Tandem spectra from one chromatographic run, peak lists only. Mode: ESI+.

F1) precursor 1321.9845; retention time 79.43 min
strong (>30%): 1304.175
medium (5-30%): 1303.264 1261.247 717.934 1289.720 1101.657 1249.154 1259.209 755.927 1291.936 915.777 824.875 1120.193 1263.898 1261.861 853.596 1136.195 1135.193

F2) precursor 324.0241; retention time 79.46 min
strong (>30%): 306.255 307.298 305.355 264.220
medium (5-30%): 265.029 288.341 180.005 266.206 282.337 221.226 267.225 218.219 252.166 181.233 142.944 249.187
weak (<5%): 238.179 177.212

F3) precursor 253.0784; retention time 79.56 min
strong (>30%): 211.057 235.257 192.963
medium (5-30%): 195.031 236.172 217.247 123.066 168.965 135.128 151.034 207.150 139.055 138.050 97.122 129.050
weak (<5%): 197.031 191.226 196.080

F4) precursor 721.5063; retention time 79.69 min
strong (>30%): 703.740 184.035 661.531 702.835 685.589
medium (5-30%): 704.583 463.382 636.405 606.811 211.264 501.481 480.474 639.604 637.216 573.650 663.578 580.643 595.601

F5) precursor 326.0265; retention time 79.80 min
strong (>30%): 266.989 266.005 224.979
weak (<5%): 223.978 222.994

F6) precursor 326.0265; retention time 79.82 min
strong (>30%): 308.198 266.067 307.363 309.252
medium (5-30%): 267.086 183.111 284.135 262.154 290.275 212.009 268.130 228.059 195.078 237.200 297.229 253.167 280.189 194.167

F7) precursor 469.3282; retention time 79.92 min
strong (>30%): 329.180 451.375
medium (5-30%): 452.372 450.526 330.305 409.346 411.363 387.171 395.264 337.160 171.045 427.395 351.200 237.227
weak (<5%): 339.255 384.214 381.437 213.163

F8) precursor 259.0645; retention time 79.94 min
strong (>30%): 217.175 241.129 242.215 177.080 173.087 198.966
medium (5-30%): 149.185 151.089 200.119 195.144 174.134 189.210 157.129 185.184 142.080 201.239 118.942 123.158

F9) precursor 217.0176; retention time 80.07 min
strong (>30%): 199.177 157.109 173.138
medium (5-30%): 155.100 175.151 129.072 161.077 114.108 157.999
weak (<5%): 85.031 135.044 57.034

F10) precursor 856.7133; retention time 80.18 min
strong (>30%): 184.003 797.782
medium (5-30%): 796.776 600.527 838.659 572.787 813.756 798.792 574.589 820.974 599.640 771.192 592.368 784.643 573.685
weak (<5%): 713.955 651.654 848.712

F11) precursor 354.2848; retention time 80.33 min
strong (>30%): 103.007 175.123 337.304
medium (5-30%): 336.354
weak (<5%): 296.330 294.278 273.037

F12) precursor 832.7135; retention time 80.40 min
strong (>30%): 183.987
medium (5-30%): 815.253 772.744
weak (<5%): 594.670 773.643 691.725 774.493 575.718 747.631

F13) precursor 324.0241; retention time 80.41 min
strong (>30%): 264.987 264.003
medium (5-30%): 222.977

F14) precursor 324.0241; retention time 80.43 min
strong (>30%): 306.326 264.052 265.145 307.220
medium (5-30%): 278.247 261.227 198.167 282.190 191.193 168.124 239.045 179.876 268.316 137.131 225.203 267.294 209.248 213.272

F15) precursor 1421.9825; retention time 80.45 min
strong (>30%): 1404.494 320.294 1193.204 1290.265 1377.625 880.067 855.787 1389.250 1387.061 1368.419 1405.654 1103.947 800.677 448.335 1345.556 1221.623 1286.049 798.766

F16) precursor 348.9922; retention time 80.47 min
strong (>30%): 331.225
medium (5-30%): 340.338 289.146 303.290 291.338 195.139 135.147 237.142 123.104 293.284 164.937 217.021 163.199 221.181 305.276 179.148 271.305 153.070

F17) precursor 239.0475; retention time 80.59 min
strong (>30%): 221.185 179.094 197.095 196.090
medium (5-30%): 195.167 222.201 133.144 193.089 180.839 203.186 97.027 177.070 109.033 165.082 124.090 178.190 137.163 163.145

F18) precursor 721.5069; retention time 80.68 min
strong (>30%): 184.073
medium (5-30%): 185.078
weak (<5%): 135.973 698.777 128.938 253.250 599.430 483.563 365.908 527.856 168.981 111.041

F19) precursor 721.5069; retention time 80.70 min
strong (>30%): 703.734 184.035 702.813 663.561 661.413 704.650 637.200
medium (5-30%): 597.653 685.716 581.772 679.524 647.569 620.832 601.849 326.380 645.550 441.296 537.543

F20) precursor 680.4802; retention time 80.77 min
strong (>30%): 662.781 624.624 663.592 661.921 622.506
medium (5-30%): 608.496 620.289 623.438 595.710 644.717 621.368 617.838 561.698 540.516 537.643 650.763 499.457 594.164

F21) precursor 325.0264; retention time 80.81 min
strong (>30%): 266.989 266.005 224.979
weak (<5%): 222.994 223.979

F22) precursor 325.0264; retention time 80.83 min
strong (>30%): 308.269 266.182 309.236
medium (5-30%): 267.047 307.330 290.327 280.194 170.069 183.238 251.163 291.246 238.194 240.972 233.124
weak (<5%): 99.985 268.217 269.247 252.165

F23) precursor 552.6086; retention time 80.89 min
strong (>30%): 534.648 535.576 496.334 296.320
medium (5-30%): 470.462 297.338 492.487 352.352 517.670 494.603 467.398 497.462
weak (<5%): 493.293 313.270 495.404 475.445 465.402

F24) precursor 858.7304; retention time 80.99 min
strong (>30%): 183.952
medium (5-30%): 840.789 773.536
weak (<5%): 841.728 602.482 800.685

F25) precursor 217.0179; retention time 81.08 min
strong (>30%): 157.077 199.152 155.053 173.028
medium (5-30%): 175.031 157.935 198.243 174.143 111.137 189.131 200.231
weak (<5%): 130.068

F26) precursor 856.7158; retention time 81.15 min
strong (>30%): 183.990 797.830
medium (5-30%): 839.051 796.854 599.681 600.643 771.836 798.694 838.380 574.609 839.909 499.704 740.599
weak (<5%): 799.555 769.717 831.178 464.568 578.692

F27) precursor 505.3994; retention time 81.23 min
strong (>30%): 487.453 445.399
medium (5-30%): 447.457 488.487 497.426 469.539 420.310 446.663 405.470 496.166 368.212 459.498 379.412 195.148 281.838 388.353
weak (<5%): 391.301 353.337

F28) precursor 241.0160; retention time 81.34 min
strong (>30%): 223.145 181.066 182.012
medium (5-30%): 205.232 195.128 183.024 167.135 199.184 123.092 141.081
weak (<5%): 197.238 109.116 153.178 224.131 171.116

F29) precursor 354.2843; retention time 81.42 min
strong (>30%): 103.006 175.036 337.293
medium (5-30%): 336.318 318.377 294.254
weak (<5%): 267.150 269.209 296.197

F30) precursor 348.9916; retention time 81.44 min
strong (>30%): 331.310 340.227
medium (5-30%): 209.089 289.119 321.335 267.000 332.232 211.101 123.058 259.321 163.183 207.100 195.138 175.933 277.087 264.006 290.241 223.064

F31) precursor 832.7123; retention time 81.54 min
strong (>30%): 183.977
medium (5-30%): 814.736 772.675 773.559 561.536 815.762
weak (<5%): 691.610 747.864 797.898 575.875

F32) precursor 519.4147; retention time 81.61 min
strong (>30%): 459.395 477.428 461.380 502.569 475.445 489.381 431.486 199.173 500.978 458.751 399.431 456.438 401.448 413.351 473.378 359.332 347.295
medium (5-30%): 389.446

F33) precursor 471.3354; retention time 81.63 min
strong (>30%): 453.372 454.444
medium (5-30%): 411.189 413.316 386.184 330.364 270.292 271.316 397.318 331.181 301.087 329.281 427.380 291.174 309.226 325.210 383.360 353.214

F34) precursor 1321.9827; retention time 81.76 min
strong (>30%): 1303.604 854.942 1304.651 1192.885 1237.127 609.808 1233.721 1181.962 1261.209 1243.456 1294.376 1203.959 1275.655
medium (5-30%): 1215.984 1027.469 925.971 1286.658 1226.398

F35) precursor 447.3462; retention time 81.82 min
strong (>30%): 289.056 141.015 307.128
medium (5-30%): 85.041 99.020 148.929 429.381
weak (<5%): 431.217

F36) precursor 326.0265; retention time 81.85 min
strong (>30%): 308.303 266.147
medium (5-30%): 309.346 267.110 297.343 251.172 123.102 144.001 284.210 268.152 224.118 127.031 291.208 280.282 263.281 209.115 112.147 264.130

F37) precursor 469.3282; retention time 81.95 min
strong (>30%): 329.156 451.444
medium (5-30%): 409.308 452.452 330.247 450.443 381.272 324.339
weak (<5%): 411.274 315.301 353.035 189.025 460.386 387.084 426.409 301.242 281.170 410.375

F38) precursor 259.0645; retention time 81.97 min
strong (>30%): 241.067 217.094 242.217 199.110
medium (5-30%): 213.247 177.106 95.046 161.078 123.090 129.105 112.973 147.090 201.244 90.016 203.229 174.994 171.022 193.225

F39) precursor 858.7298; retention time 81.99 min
strong (>30%): 183.981
medium (5-30%): 840.854
weak (<5%): 594.500 773.415 798.733

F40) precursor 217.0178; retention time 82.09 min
strong (>30%): 157.070 199.166 155.079
medium (5-30%): 173.129 158.180 111.147 114.976 189.202 122.953
weak (<5%): 147.169 143.044 144.891 175.113

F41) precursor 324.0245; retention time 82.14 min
strong (>30%): 264.987 264.003
medium (5-30%): 222.977 238.999
weak (<5%): 265.989

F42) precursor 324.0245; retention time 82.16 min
strong (>30%): 306.346 264.100
medium (5-30%): 305.381 307.197 265.047 288.281 266.256 209.113 180.070 267.137 198.138 222.235 263.215 224.175 277.259 283.344 251.307 282.219

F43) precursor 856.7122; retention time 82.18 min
strong (>30%): 184.024 797.799
medium (5-30%): 838.996 796.703 600.714 574.748 599.645 769.462 572.692 813.737 573.631 767.812 628.719 839.849 847.589 673.804
weak (<5%): 795.124 771.633

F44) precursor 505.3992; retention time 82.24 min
strong (>30%): 487.483
medium (5-30%): 488.470 445.332 496.495 447.390 469.455 423.027 446.236 419.858 461.029 497.489 239.233 421.216 317.192 294.320 319.244 235.259 460.104

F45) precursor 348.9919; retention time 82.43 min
strong (>30%): 331.210
medium (5-30%): 307.213 261.195 340.332 332.027 195.126 303.213 291.169 211.215 295.165 251.191 205.196 289.241 163.177 193.087 149.129 167.113 267.017

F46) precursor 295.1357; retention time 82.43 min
strong (>30%): 179.027 207.098 277.212 123.080 178.975 277.141 235.130 180.916 138.001 149.132 237.057 161.999
medium (5-30%): 137.094 178.841 131.092 229.753 129.858

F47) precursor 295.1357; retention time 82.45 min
strong (>30%): 277.187
medium (5-30%): 235.155 259.259 179.155 193.124 236.138 237.186 123.158 278.260 195.095 156.903 137.086 249.202 221.123 222.039 183.135 97.128 203.193

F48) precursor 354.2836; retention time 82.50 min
strong (>30%): 103.009 175.127 337.276
medium (5-30%): 336.237 294.236
weak (<5%): 312.187

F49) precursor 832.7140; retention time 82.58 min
strong (>30%): 183.931
medium (5-30%): 814.785 773.630 772.924 747.511
weak (<5%): 594.539 503.195 649.606 815.865 797.796 803.143

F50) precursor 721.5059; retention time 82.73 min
strong (>30%): 661.546 184.051 703.686 702.702 685.717 678.074
medium (5-30%): 520.166 601.680 704.714 663.678 597.600 599.632 381.385 686.550 615.058 636.369 639.469 637.289

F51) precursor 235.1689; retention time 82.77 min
strong (>30%): 217.192 192.978
medium (5-30%): 175.152 137.119 155.121 207.260 194.081 166.094 138.153 176.195 192.221 151.112 122.985 136.115
weak (<5%): 199.251 152.163 218.168 95.116

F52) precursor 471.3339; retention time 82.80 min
strong (>30%): 453.467 411.176 413.319 271.270 386.016
medium (5-30%): 389.133 427.304 454.446 383.285 329.205 330.208 309.301 283.319 462.398 339.326 395.340 435.387 412.195

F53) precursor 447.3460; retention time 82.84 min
strong (>30%): 289.127 141.068 307.203
medium (5-30%): 85.061 99.059 148.968
weak (<5%): 429.405

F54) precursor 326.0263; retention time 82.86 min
strong (>30%): 308.312 309.206 265.981 267.199
medium (5-30%): 307.312 263.075 268.200 212.161 291.113 280.308 183.032 151.086 123.123 193.136 296.201 122.109 140.187 189.110

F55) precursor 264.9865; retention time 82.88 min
strong (>30%): 222.977 223.978 264.987
medium (5-30%): 224.979 247.242 221.993
weak (<5%): 97.101 95.085 135.116 109.101 111.117 149.133

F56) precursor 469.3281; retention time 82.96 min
strong (>30%): 329.263 451.422
medium (5-30%): 452.377 409.321 411.311 450.512 410.240 395.323 408.361 387.338 171.083
weak (<5%): 295.212 223.078 381.353 351.384 339.280 433.478 391.272

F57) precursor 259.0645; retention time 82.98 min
strong (>30%): 217.106 199.187 241.143
medium (5-30%): 135.121 183.152 223.270 215.845 176.956 187.108 201.113 110.985 202.198 93.036
weak (<5%): 171.180 211.106 242.253

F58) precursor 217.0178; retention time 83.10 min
strong (>30%): 157.136 173.120 199.163 155.126
medium (5-30%): 99.081 130.023 147.173 114.107 134.984 101.056 115.138
weak (<5%): 157.921

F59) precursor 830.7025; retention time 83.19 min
strong (>30%): 183.931 812.634
medium (5-30%): 770.615 689.766 573.622 771.564 574.607 813.586 687.741
weak (<5%): 745.725 566.654 786.868 787.641 729.430 795.459 767.647

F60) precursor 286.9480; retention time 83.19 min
strong (>30%): 104.992 177.067
weak (<5%): 205.044 160.976

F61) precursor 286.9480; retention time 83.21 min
strong (>30%): 105.028 205.061 251.280 188.174 268.333 270.226 209.122 213.140 241.272 155.070 211.196 229.102
medium (5-30%): 264.723 243.301 136.109 230.198 70.946 254.245

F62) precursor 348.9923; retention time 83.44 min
strong (>30%): 331.348 303.356 340.651
medium (5-30%): 265.283 307.350 233.280 217.266 313.361 267.081 177.186 195.224 332.382 289.292 173.090 330.387 308.235 321.202 275.219

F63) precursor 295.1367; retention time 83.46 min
strong (>30%): 277.172
medium (5-30%): 235.169 259.256 237.133 253.151 278.169 207.207 122.981 249.299 150.993 221.137 211.201 187.117 193.186
weak (<5%): 181.083 125.103 137.029 163.148

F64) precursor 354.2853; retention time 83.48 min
strong (>30%): 103.011 175.044
medium (5-30%): 337.335
weak (<5%): 312.329 294.309

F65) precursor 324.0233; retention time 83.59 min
strong (>30%): 306.263 307.278 266.186 267.325 239.152 288.224
medium (5-30%): 264.185 305.266 265.186 253.243 203.083 277.338 151.991 289.314 193.130 107.966 132.983 282.258

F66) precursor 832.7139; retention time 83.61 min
strong (>30%): 184.016
medium (5-30%): 747.568 355.200 814.848 773.818 815.797 774.742 772.870 535.627
weak (<5%): 561.627

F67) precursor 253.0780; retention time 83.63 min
strong (>30%): 210.999 193.035 235.135
medium (5-30%): 169.044 217.174 195.178 207.114 151.012 196.137 123.074
weak (<5%): 138.135 110.994 189.114 225.161

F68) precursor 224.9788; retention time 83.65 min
strong (>30%): 207.208 165.102
medium (5-30%): 208.116 168.169 183.107 179.140 182.103 141.177 183.943 151.200 197.249 123.030 98.982 164.180 95.047
weak (<5%): 181.174 104.972 124.067

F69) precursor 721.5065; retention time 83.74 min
strong (>30%): 703.869 661.499 184.105 663.543 703.150 704.834 602.449
medium (5-30%): 606.578 636.349 685.534 483.519 469.464 664.547 665.722 617.146 573.772 667.316 453.308

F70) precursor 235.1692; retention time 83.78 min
strong (>30%): 192.957 217.166
medium (5-30%): 218.114 99.001 147.098 137.007 160.964
weak (<5%): 149.069 165.211 85.010 152.934 133.127

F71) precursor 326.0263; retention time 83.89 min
strong (>30%): 265.971 308.212 309.234 267.001 307.276
medium (5-30%): 298.026 280.132 265.120 192.914 219.247 194.144 268.134 250.098 283.152 294.232 249.203 291.254 122.010

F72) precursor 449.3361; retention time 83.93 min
strong (>30%): 431.430 389.306 291.268
medium (5-30%): 141.052 290.299 142.164 289.338 432.524 99.126 309.297 308.272 433.190 367.305 307.248 86.110 347.389 364.047 391.271

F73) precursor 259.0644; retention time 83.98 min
strong (>30%): 217.122 241.269 242.223
medium (5-30%): 201.253 199.080 157.070 175.155 112.964 129.126 231.142 163.139 213.180 189.120 202.046 127.018 169.032 174.044 147.075

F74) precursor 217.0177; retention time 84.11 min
strong (>30%): 157.098 199.151 155.059 173.023
medium (5-30%): 183.098 174.945 160.020 161.105 135.115 115.025 199.971 189.229 133.175
weak (<5%): 182.025 138.058 177.188

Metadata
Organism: Homo sapiens
Mass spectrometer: LTQ Orbitrap Velos
Material: Calu-3 2B4 cells
Method: lipidomics, positive mode
Time: 24 hours
Treatment: mock infection
Dataset: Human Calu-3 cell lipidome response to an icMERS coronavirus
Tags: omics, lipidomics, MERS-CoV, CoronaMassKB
